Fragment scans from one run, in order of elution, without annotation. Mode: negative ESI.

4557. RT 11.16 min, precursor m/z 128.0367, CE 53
{"Mz": [128.037,72.096,61.993,78.066,69.989,82.959,91.992,123.979,50.966,55.911],
 "ab": [1.000,0.063,0.060,0.056,0.056,0.055,0.054,0.054,0.053,0.052]}

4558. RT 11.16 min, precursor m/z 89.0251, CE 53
{"Mz": [89.025,71.014,70.454,60.365,50.386,70.516],
 "ab": [1.000,0.042,0.034,0.033,0.031,0.029]}

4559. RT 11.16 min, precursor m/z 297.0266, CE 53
{"Mz": [214.915,77.029,123.063,91.992,75.013,154.949,68.996,87.952,232.925],
 "ab": [1.000,0.633,0.570,0.331,0.255,0.208,0.186,0.144,0.141]}

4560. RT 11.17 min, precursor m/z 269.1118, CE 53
{"Mz": [77.029,123.063,75.013,195.073,56.944,55.922],
 "ab": [1.000,0.863,0.638,0.350,0.327,0.238]}

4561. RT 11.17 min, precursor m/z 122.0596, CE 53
{"Mz": [122.059,61.988,76.026,77.029],
 "ab": [1.000,0.994,0.862,0.736]}

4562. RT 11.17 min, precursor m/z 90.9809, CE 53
{"Mz": [79.751,57.773,69.624,79.415],
 "ab": [1.000,0.942,0.936,0.927]}

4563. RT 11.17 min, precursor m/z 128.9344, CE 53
{"Mz": [91.992,84.944,99.283,62.822,53.213,85.035,52.831],
 "ab": [1.000,0.807,0.469,0.456,0.419,0.405,0.353]}

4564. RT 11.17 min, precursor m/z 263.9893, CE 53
{"Mz": [231.035,155.949,166.107,83.322,64.843,51.834],
 "ab": [1.000,0.954,0.945,0.931,0.862,0.830]}

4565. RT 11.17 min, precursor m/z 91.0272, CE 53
{"Mz": [51.954,57.749],
 "ab": [1.000,0.820]}

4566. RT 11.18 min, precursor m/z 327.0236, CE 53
{"Mz": [77.029,91.989,123.063,245.816,302.838,52.009,56.083],
 "ab": [1.000,0.881,0.468,0.446,0.408,0.321,0.304]}

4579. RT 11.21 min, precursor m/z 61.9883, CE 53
{"Mz": [61.988],
 "ab": [1.000]}

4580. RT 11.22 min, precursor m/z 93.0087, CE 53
{"Mz": [93.010,71.710,70.882],
 "ab": [1.000,0.734,0.651]}

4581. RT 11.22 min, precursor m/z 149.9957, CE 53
{"Mz": [91.991,149.996,130.732,58.934,71.444,84.171,89.519],
 "ab": [1.000,0.967,0.447,0.424,0.408,0.405,0.393]}

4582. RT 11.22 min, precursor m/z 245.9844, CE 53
{"Mz": [61.988,68.996,110.433,190.323,58.792,92.969,70.590],
 "ab": [1.000,0.032,0.026,0.024,0.022,0.020,0.019]}

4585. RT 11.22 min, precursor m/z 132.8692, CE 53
{"Mz": [132.869,68.996,91.994,91.053],
 "ab": [1.000,0.420,0.133,0.091]}

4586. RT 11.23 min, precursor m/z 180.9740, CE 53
{"Mz": [92.187,120.247,67.451,94.297,75.543,50.189,74.469,67.308],
 "ab": [1.000,0.919,0.869,0.829,0.799,0.756,0.754,0.710]}

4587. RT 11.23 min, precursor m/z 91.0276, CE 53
{"Mz": [68.063,65.340,61.365,54.326,54.836,56.897],
 "ab": [1.000,0.920,0.885,0.868,0.846,0.773]}

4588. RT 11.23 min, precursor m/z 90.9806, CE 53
{"Mz": [82.439,80.560,56.160,71.448,79.981,71.500],
 "ab": [1.000,0.919,0.900,0.867,0.836,0.707]}

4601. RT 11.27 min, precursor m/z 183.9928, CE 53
{"Mz": [68.996,69.999,91.991,145.147,113.991],
 "ab": [1.000,0.628,0.186,0.144,0.138]}

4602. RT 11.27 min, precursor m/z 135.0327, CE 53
{"Mz": [92.026,135.033,65.015,91.992,66.010,89.025,96.068],
 "ab": [1.000,0.644,0.488,0.285,0.227,0.197,0.168]}

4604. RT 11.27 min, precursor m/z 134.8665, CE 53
{"Mz": [134.867,92.026,66.010,65.014,89.025,91.989,91.994,84.100],
 "ab": [1.000,0.781,0.249,0.238,0.176,0.120,0.102,0.093]}

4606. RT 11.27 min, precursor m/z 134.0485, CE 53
{"Mz": [134.049,107.038,91.993,60.073,100.969,124.130,76.972],
 "ab": [1.000,0.440,0.401,0.354,0.352,0.348,0.328]}

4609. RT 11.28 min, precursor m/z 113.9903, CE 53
{"Mz": [57.161,77.230,95.303,68.115,80.020,109.959,84.079,50.636],
 "ab": [1.000,0.970,0.894,0.823,0.786,0.773,0.756,0.728]}

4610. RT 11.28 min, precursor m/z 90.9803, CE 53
{"Mz": [58.079,51.028],
 "ab": [1.000,0.961]}

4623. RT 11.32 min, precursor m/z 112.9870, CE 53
{"Mz": [68.996,112.987,86.697,77.164],
 "ab": [1.000,0.037,0.017,0.016]}

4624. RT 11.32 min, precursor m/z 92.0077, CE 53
{"Mz": [88.814,50.486,54.319],
 "ab": [1.000,0.895,0.864]}

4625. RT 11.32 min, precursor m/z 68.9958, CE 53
{"Mz": [66.186,65.631,51.993],
 "ab": [1.000,0.980,0.935]}

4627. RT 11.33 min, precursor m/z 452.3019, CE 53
{"Mz": [91.991,175.325,342.630,115.204,71.797,179.647,109.396,127.628,77.215,163.666],
 "ab": [1.000,0.915,0.876,0.830,0.811,0.794,0.772,0.739,0.733,0.727]}

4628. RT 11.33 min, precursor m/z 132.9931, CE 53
{"Mz": [68.996,94.117,72.016,66.957],
 "ab": [1.000,0.317,0.268,0.256]}

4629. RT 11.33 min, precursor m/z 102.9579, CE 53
{"Mz": [91.992,70.882],
 "ab": [1.000,0.651]}

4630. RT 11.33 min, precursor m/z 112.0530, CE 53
{"Mz": [112.053,91.989,91.994,86.519,56.285,55.789,73.336],
 "ab": [1.000,0.588,0.528,0.489,0.388,0.361,0.342]}

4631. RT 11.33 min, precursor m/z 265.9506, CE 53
{"Mz": [61.988,91.992,141.164,61.922,72.061,56.941],
 "ab": [1.000,0.236,0.204,0.152,0.147,0.132]}

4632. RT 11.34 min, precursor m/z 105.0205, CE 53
{"Mz": [59.014,69.877,70.833,94.177,56.400],
 "ab": [1.000,0.154,0.151,0.142,0.137]}

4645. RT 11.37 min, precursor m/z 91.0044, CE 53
{"Mz": [60.289,75.525,81.483,84.483,54.854,71.530,54.918,54.258],
 "ab": [1.000,0.995,0.993,0.965,0.912,0.879,0.839,0.786]}

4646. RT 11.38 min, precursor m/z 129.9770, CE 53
{"Mz": [61.988,102.895,98.964,118.148],
 "ab": [1.000,0.016,0.014,0.014]}

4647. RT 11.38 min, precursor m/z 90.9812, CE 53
{"Mz": [86.705,66.871,68.488],
 "ab": [1.000,0.968,0.823]}

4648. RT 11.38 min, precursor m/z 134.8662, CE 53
{"Mz": [134.867,92.026,65.015,91.992,89.025,106.134,55.933],
 "ab": [1.000,0.540,0.177,0.161,0.114,0.093,0.065]}

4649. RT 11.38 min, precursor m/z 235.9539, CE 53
{"Mz": [61.988,227.516,60.906,99.009,77.763,66.421,55.666],
 "ab": [1.000,0.066,0.065,0.060,0.059,0.059,0.057]}

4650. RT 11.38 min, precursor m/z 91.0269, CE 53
{"Mz": [56.554,60.123,56.670,59.214],
 "ab": [1.000,0.794,0.787,0.765]}

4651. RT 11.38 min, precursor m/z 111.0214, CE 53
{"Mz": [111.022,78.960,91.991,52.683,99.240,92.587,60.629,50.175,50.585],
 "ab": [1.000,0.992,0.587,0.513,0.500,0.456,0.427,0.399,0.350]}

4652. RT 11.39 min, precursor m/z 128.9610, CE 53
{"Mz": [84.944,91.990,93.201,57.868,92.261,86.666,116.050,58.617],
 "ab": [1.000,0.317,0.306,0.302,0.291,0.267,0.262,0.245]}

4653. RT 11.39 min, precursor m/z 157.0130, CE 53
{"Mz": [91.989,82.060,63.899,150.039,53.946],
 "ab": [1.000,0.742,0.739,0.695,0.629]}

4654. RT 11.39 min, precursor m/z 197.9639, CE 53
{"Mz": [61.988,91.992,65.903,195.112],
 "ab": [1.000,0.181,0.120,0.113]}

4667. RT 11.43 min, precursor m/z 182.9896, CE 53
{"Mz": [68.996,112.987],
 "ab": [1.000,0.226]}

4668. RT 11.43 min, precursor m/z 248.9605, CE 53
{"Mz": [91.992,112.987,200.282,83.316,56.416,137.699,220.765,201.437,75.151,79.363],
 "ab": [1.000,0.843,0.401,0.400,0.380,0.375,0.367,0.360,0.318,0.317]}

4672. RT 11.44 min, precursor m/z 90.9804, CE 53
{"Mz": [73.630,68.035,66.101,67.302,57.507,56.891,63.862],
 "ab": [1.000,0.983,0.906,0.903,0.902,0.842,0.838]}

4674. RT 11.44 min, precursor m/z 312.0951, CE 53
{"Mz": [134.049,65.237,240.317,64.465,72.649,85.554,86.560,51.290,56.239,56.632],
 "ab": [1.000,0.409,0.405,0.394,0.379,0.369,0.347,0.330,0.306,0.299]}

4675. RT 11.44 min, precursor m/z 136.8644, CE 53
{"Mz": [136.864,91.989,91.994,114.359,110.782,53.282,87.142],
 "ab": [1.000,0.547,0.368,0.333,0.327,0.292,0.288]}

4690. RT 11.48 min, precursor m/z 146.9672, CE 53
{"Mz": [61.988],
 "ab": [1.000]}

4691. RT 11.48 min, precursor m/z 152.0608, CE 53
{"Mz": [107.068,134.051,152.061,110.882],
 "ab": [1.000,0.377,0.303,0.036]}

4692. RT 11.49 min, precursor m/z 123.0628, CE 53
{"Mz": [77.029,75.013,123.063,91.991,119.907,112.027,78.997],
 "ab": [1.000,0.446,0.249,0.185,0.086,0.077,0.071]}

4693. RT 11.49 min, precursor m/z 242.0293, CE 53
{"Mz": [174.042,105.052,91.990,166.127,86.892],
 "ab": [1.000,0.559,0.292,0.205,0.181]}

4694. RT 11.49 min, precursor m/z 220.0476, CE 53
{"Mz": [155.949,107.068,152.062,174.044,91.991,134.051],
 "ab": [1.000,0.914,0.812,0.719,0.360,0.333]}

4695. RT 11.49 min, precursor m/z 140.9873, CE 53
{"Mz": [91.990,134.792,79.006,60.690,75.161,61.119,65.052,53.610],
 "ab": [1.000,0.582,0.550,0.499,0.475,0.473,0.471,0.399]}

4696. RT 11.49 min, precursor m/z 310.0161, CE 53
{"Mz": [174.043,105.052,242.030,91.989,124.945],
 "ab": [1.000,0.737,0.464,0.369,0.324]}

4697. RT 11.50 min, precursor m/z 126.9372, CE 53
{"Mz": [82.947,62.869,91.992,51.481],
 "ab": [1.000,0.328,0.327,0.309]}

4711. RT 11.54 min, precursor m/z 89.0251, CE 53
{"Mz": [89.025,75.691,60.931,64.256,61.496],
 "ab": [1.000,0.039,0.038,0.034,0.032]}

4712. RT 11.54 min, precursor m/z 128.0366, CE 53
{"Mz": [128.037,91.993,91.988,108.953,73.938,114.020],
 "ab": [1.000,0.123,0.076,0.072,0.072,0.064]}

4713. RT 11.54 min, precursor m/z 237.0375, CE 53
{"Mz": [61.988,107.068,152.061,134.051,91.991,73.027,66.970,123.906,69.099],
 "ab": [1.000,0.242,0.187,0.099,0.081,0.067,0.061,0.061,0.059]}

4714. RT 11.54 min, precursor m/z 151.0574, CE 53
{"Mz": [91.993,106.065,133.047,91.988,75.075,66.937],
 "ab": [1.000,0.776,0.720,0.511,0.374,0.317]}

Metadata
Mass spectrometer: Thermo Q Exactive Orbitrap
Study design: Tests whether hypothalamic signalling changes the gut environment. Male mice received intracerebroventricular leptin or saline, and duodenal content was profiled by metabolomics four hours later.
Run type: blank
Title: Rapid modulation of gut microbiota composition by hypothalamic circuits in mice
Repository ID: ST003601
